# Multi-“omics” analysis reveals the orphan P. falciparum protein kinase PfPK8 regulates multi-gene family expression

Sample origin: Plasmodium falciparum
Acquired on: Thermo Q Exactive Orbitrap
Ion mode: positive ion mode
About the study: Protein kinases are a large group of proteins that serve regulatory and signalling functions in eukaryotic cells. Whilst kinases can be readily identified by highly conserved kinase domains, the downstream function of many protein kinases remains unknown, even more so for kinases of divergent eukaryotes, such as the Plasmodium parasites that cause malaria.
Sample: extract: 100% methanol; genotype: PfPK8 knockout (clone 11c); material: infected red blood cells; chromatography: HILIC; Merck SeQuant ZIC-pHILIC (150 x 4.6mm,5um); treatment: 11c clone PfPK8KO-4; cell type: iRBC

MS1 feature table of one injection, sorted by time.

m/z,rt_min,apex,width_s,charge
814.624,5.27,8.0e5,46,-
605.549,5.27,6.6e5,7,-
357.282,5.27,4.5e5,20,-
333.290,5.27,2.6e5,11,-
797.589,5.28,5.8e5,8,-
758.221,5.28,5.2e5,37,-
734.638,5.28,2.9e5,7,-
169.086,5.28,2.8e5,14,-
348.773,5.30,1.1e6,10,-
760.398,5.30,1.0e6,11,-
86.952,5.30,7.0e5,5,-
87.287,5.30,6.8e5,9,-
285.299,5.30,6.1e5,6,-
803.635,5.30,4.4e5,21,-
587.544,5.30,2.6e5,7,-
664.585,5.30,2.3e5,8,-
298.311,5.30,1.9e5,11,-
87.511,5.31,1.2e6,9,-
87.176,5.31,1.2e6,37,-
339.290,5.31,9.5e5,52,-
86.066,5.31,8.6e5,11,-
314.277,5.31,7.5e5,18,-
223.064,5.31,7.4e5,9,-
609.528,5.31,7.1e5,14,-
760.810,5.31,6.6e5,7,-
279.159,5.31,5.9e5,27,-
213.098,5.31,5.1e5,14,-
401.341,5.31,2.7e5,10,-
177.127,5.31,2.5e5,13,-
795.573,5.33,9.0e5,6,-
777.615,5.33,8.2e5,9,-
686.187,5.33,2.6e5,7,-
381.297,5.33,2.5e5,20,-
89.954,5.33,2.0e5,29,-
116.070,5.33,1.8e5,10,-
909.249,5.34,5.1e5,9,-
86.178,5.34,3.0e5,9,-
612.177,5.34,2.5e5,10,-
706.595,5.34,2.2e5,6,-
603.534,5.36,5.8e5,12,-
184.067,5.36,2.9e5,11,-
793.563,5.36,2.8e5,12,-
190.107,5.36,2.6e5,17,-
349.766,5.38,5.9e5,8,-
87.621,5.38,5.7e5,59,-
344.200,5.38,5.3e5,7,-
679.511,5.38,4.5e5,9,-
848.769,5.39,5.2e5,16,-
799.603,5.39,4.2e5,12,-
664.583,5.41,2.6e5,8,-
86.066,5.42,8.6e5,9,-
86.952,5.42,6.9e5,12,-
87.287,5.42,5.8e5,9,-
663.574,5.42,3.2e5,8,-
675.541,5.42,2.9e5,12,-
267.268,5.42,2.6e5,15,-
1130.308,5.44,1.0e6,28,1
522.355,5.44,5.2e5,17,-
684.205,5.44,3.1e5,10,-
146.980,5.44,3.1e5,16,-
193.600,5.44,2.7e5,45,-
902.813,5.45,5.0e5,8,-
269.161,5.45,2.5e5,21,-
383.330,5.45,2.1e5,9,-
729.527,5.47,8.4e5,8,-
1203.334,5.47,7.0e5,5,-
758.428,5.47,5.1e5,6,-
101.071,5.47,2.2e5,18,-
378.348,5.49,6.8e5,7,-
752.559,5.49,6.8e5,24,-
688.585,5.49,5.1e5,7,-
89.842,5.49,4.4e5,8,-
87.063,5.49,2.3e5,27,-
787.526,5.49,2.3e5,8,-
769.555,5.50,1.3e6,103,-
87.511,5.50,1.1e6,15,-
661.559,5.50,7.6e5,23,-
906.257,5.50,6.2e5,14,-
87.287,5.50,5.3e5,6,-
909.251,5.50,4.4e5,6,-
87.846,5.50,3.7e5,14,-
100.075,5.52,8.0e5,9,-
981.278,5.52,7.4e5,37,-
340.293,5.52,2.7e5,9,-
333.289,5.52,2.0e5,5,-
1132.305,5.53,6.2e5,20,-
760.399,5.55,1.3e6,17,-
686.571,5.55,5.3e5,23,-
189.123,5.55,5.3e5,8,-
86.066,5.56,7.1e5,5,-
219.134,5.56,5.4e5,9,-
524.371,5.56,4.0e5,25,-
239.237,5.59,1.9e5,7,-
453.344,5.63,3.9e5,8,-
792.631,5.64,4.9e5,40,-
250.118,5.64,4.4e5,24,-
760.770,5.66,1.3e6,16,-
1056.290,5.66,1.0e6,66,-
1204.326,5.66,9.5e5,19,-
1055.296,5.66,9.0e5,5,-
